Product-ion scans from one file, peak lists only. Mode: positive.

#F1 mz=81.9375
(62.9621;64), (66.0447;100), (67.0429;45), (81.9370;82)

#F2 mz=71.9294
(40.4386;8), (42.0347;46), (42.7757;4), (43.0172;11), (44.0502;72), (55.0545;79), (55.9341;23), (55.9561;41), (56.0498;77), (57.0577;65), (71.9301;100)

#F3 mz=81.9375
(40.9877;87), (53.0388;66), (67.0403;100), (67.9492;97), (79.0525;54)

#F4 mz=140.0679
(43.0168;7), (51.9404;25), (53.0001;21), (54.9467;100), (57.9347;26), (67.9336;11), (70.9417;11), (70.9788;9), (83.9335;37), (84.0796;20), (95.9723;4), (96.0794;32), (98.9357;13), (121.9532;27), (140.0688;35)

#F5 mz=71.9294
(42.0343;100), (42.0593;3), (44.0138;26), (44.0495;51), (53.0388;29), (55.0541;68), (55.9347;96), (55.9587;4), (56.0503;26), (56.6335;16), (57.0577;90), (71.9285;90)

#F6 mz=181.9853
(51.9387;4), (69.9332;4), (85.9435;6), (120.9545;13), (122.9487;64), (138.9633;10), (140.9579;100), (181.9841;5)

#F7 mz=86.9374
(42.9666;5), (44.9900;9), (53.9392;5), (56.9407;6), (58.9411;17), (59.0077;6), (69.0701;10), (69.9335;100), (70.0641;9), (70.9414;34), (86.9360;13)

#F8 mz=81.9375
(40.9867;11), (51.9412;51), (54.0438;44), (55.9343;75), (56.0130;100), (67.0436;60), (67.9513;89)

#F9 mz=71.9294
(42.0335;23), (43.9510;20), (44.0496;84), (53.0388;18), (55.0547;26), (55.9346;53), (56.0498;89), (57.0575;100), (69.4590;3), (71.9287;71)

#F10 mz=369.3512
(57.0696;40), (69.0713;20), (81.0692;11), (83.0847;26), (91.0538;18), (93.0696;19), (95.0844;44), (97.1005;20), (105.0717;10), (109.1010;44), (111.1186;14), (119.0854;22), (121.0990;32), (123.1147;42), (124.1169;14), (133.0995;54), (135.1159;58), (137.1342;15), (147.1167;72), (149.1315;29), (151.1494;21), (161.1319;100), (163.1457;10), (175.1451;12), (189.1610;10), (193.1974;16), (201.1617;14), (215.1780;29), (219.2097;10), (243.2082;50), (248.8171;10), (273.2624;13), (287.2738;14), (289.8591;10), (310.7987;15), (369.3475;87)

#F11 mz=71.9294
(42.0340;41), (43.0421;19), (43.9529;14), (44.0500;42), (44.2048;9), (53.0396;30), (53.9391;8), (55.0547;77), (55.9348;3), (56.0492;48), (56.9503;4), (57.0574;57), (58.0924;5), (70.0644;29), (71.9297;100)

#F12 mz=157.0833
(52.9477;7), (53.9482;41), (67.9344;6), (96.9370;100), (120.9541;17), (138.9501;44)

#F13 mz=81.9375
(55.9347;100), (65.0393;57), (80.0455;24)

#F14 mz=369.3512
(57.0701;35), (69.0698;63), (71.0867;39), (81.0691;15), (83.0855;24), (95.0855;71), (97.1007;38), (107.0841;39), (109.1015;43), (111.1160;32), (119.0873;30), (123.1197;23), (124.1170;15), (125.1296;19), (133.1026;44), (135.1191;31), (147.1166;89), (149.1310;46), (159.1156;15), (161.1314;100), (175.1476;62), (177.1633;14), (179.1754;19), (189.1646;43), (203.1791;16), (217.1941;17), (219.2069;14), (221.2239;22), (243.2114;34), (270.7961;20), (273.2550;15), (275.2678;16), (287.2668;16), (313.2829;14), (327.0774;23), (352.7536;13)

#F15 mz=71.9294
(42.0338;18), (43.0535;5), (43.9519;10), (44.0502;100), (44.3664;5), (55.0546;48), (55.9345;89), (56.0498;62), (57.0578;33), (71.9293;55)

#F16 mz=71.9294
(42.0340;54), (43.0423;4), (44.0504;83), (55.0551;56), (55.9345;100), (55.9571;25), (56.0485;18), (57.0570;68), (57.1947;3), (71.9294;85)

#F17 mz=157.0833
(52.9483;46), (53.9395;22), (54.9459;9), (55.0532;9), (56.9427;12), (72.0473;10), (72.9869;28), (78.9852;30), (83.9294;12), (84.9368;3), (94.9431;19), (96.9370;66), (111.9095;27), (120.9565;5), (138.9499;100)

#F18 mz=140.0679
(51.9392;14), (52.9999;3), (53.9398;7), (54.9474;100), (57.9341;5), (71.0593;12), (83.9316;4), (95.9724;10), (96.0777;36), (98.9354;8), (98.9550;8), (121.9538;25)

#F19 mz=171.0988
(52.9393;28), (54.0848;12), (55.0532;5), (57.9342;11), (69.0684;8), (80.9448;19), (92.9636;60), (92.9920;5), (93.9677;69), (94.0196;3), (94.9717;100), (97.9360;63), (97.9649;5), (120.9523;46), (122.9666;13), (124.9525;15), (137.9613;4)

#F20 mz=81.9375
(55.0543;100), (67.4493;99)

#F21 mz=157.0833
(51.9378;10), (52.9403;27), (56.9425;10), (67.9350;31), (71.9975;17), (72.9361;30), (75.0429;38), (82.0634;65), (82.1000;3), (83.9287;76), (84.0911;4), (94.9462;16), (96.9361;64), (113.0282;15), (116.9755;27), (120.9527;3), (138.9490;100)

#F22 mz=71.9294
(42.0351;43), (44.0507;55), (55.0542;64), (55.9349;100), (55.9570;23), (56.0493;59), (57.0570;27), (57.4448;5), (70.0644;21), (71.9289;82)

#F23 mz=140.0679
(53.9399;6), (53.9469;9), (54.9469;72), (55.0505;4), (57.9338;23), (60.9855;8), (81.9584;12), (83.9306;100), (85.0352;9), (95.9728;17), (96.0781;54), (98.9353;21), (112.0742;13), (121.9535;20), (125.0795;3), (126.9148;9), (140.0682;12)

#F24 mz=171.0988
(55.0538;100), (93.9663;39), (96.9693;19), (97.9374;26), (124.9377;69), (124.9629;5)

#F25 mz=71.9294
(42.0340;19), (42.4331;5), (43.0175;7), (43.9514;13), (44.0501;23), (53.0377;24), (55.0548;37), (55.9341;4), (55.9565;23), (56.0502;23), (56.4137;4), (57.0574;100), (71.9292;33)

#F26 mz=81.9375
(40.9869;69), (41.0388;100), (41.0645;6), (54.9451;45)

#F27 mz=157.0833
(51.9399;45), (52.9540;3), (56.9418;5), (70.9379;7), (72.9517;24), (72.9860;39), (83.9284;100), (94.9437;21), (96.9379;59), (112.8956;11), (138.9505;45), (138.9722;10)

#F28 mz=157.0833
(51.9399;23), (52.9485;100), (57.9344;16), (59.0669;39), (68.0462;9), (69.0705;57), (72.9363;56), (72.9876;59), (80.9440;14), (83.0315;27), (83.9291;46), (88.9804;41), (92.9650;51), (96.9362;81), (96.9675;5), (113.0296;49), (113.0581;6), (116.9793;6), (120.9517;25), (138.9509;51)

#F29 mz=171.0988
(53.9486;33), (57.9336;41), (82.9481;100), (86.9358;13), (93.9657;43), (94.9741;94), (96.0650;17), (96.9391;71), (97.9341;11), (98.9589;13), (104.9568;76), (107.0865;85), (124.9450;75), (124.9790;5), (126.9619;95), (126.9973;5), (141.0066;55), (150.9054;82)

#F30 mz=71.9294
(40.0881;3), (42.0351;17), (42.2692;3), (43.0413;20), (44.0504;49), (55.0537;17), (55.9346;52), (55.9579;42), (56.0499;66), (57.0571;100), (71.9299;55)

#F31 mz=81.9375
(41.0384;100), (53.0402;59), (53.9388;17), (55.9330;20), (79.9400;79)

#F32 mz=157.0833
(51.9401;100), (52.9403;45), (56.9432;40), (69.9331;55), (69.9568;3), (70.9409;41), (72.9365;49), (72.9866;6), (83.9287;92), (83.9581;4), (84.9369;19), (86.0625;12), (87.9434;45), (92.9640;17), (96.9355;38), (112.9706;58), (120.9529;15), (128.9642;31), (138.9524;69)

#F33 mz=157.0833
(43.0559;23), (51.9414;100), (52.9478;57), (53.9401;48), (55.0175;44), (55.0558;50), (55.0817;4), (61.9259;21), (69.9333;19), (72.9847;19), (83.9303;93), (84.9372;47), (92.9645;19), (96.9364;34), (108.9948;6), (112.9678;31), (113.0557;16), (114.9791;28), (120.9534;27), (122.9470;6), (138.9494;56)

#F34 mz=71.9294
(42.0335;17), (44.0508;99), (44.3781;4), (55.0535;28), (55.9341;36), (55.9556;3), (56.0500;51), (57.0581;100), (71.9281;86)

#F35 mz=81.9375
(41.0023;29), (53.0381;100), (65.0376;52), (81.9351;11)

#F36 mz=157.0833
(51.9402;49), (55.0552;34), (69.0193;11), (72.9361;5), (72.9846;58), (83.9307;34), (95.0171;9), (96.9399;100), (120.9515;14), (138.9559;46), (139.1077;24), (142.0784;30)

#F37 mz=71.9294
(42.0338;20), (44.0504;100), (55.0540;35), (55.9348;25), (55.9562;9), (56.0500;3), (57.0572;40), (70.0654;31), (71.9293;38)

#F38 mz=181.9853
(44.0221;4), (120.9526;32), (122.9488;87), (140.9591;100)

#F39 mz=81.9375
(55.9342;30), (62.9614;9), (67.0410;100), (67.0716;6)

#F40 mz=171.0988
(52.9402;6), (53.9472;27), (69.9417;46), (81.0701;15), (93.9733;39), (94.9601;50), (96.9349;43), (96.9587;25), (97.9387;100), (142.9570;23), (154.9177;9)

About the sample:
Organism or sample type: Homo sapiens
Mass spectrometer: 6545 Q-TOF LC/MS
Dataset: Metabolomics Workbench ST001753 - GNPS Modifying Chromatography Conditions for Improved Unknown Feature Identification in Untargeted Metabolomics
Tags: GNPS
MassIVE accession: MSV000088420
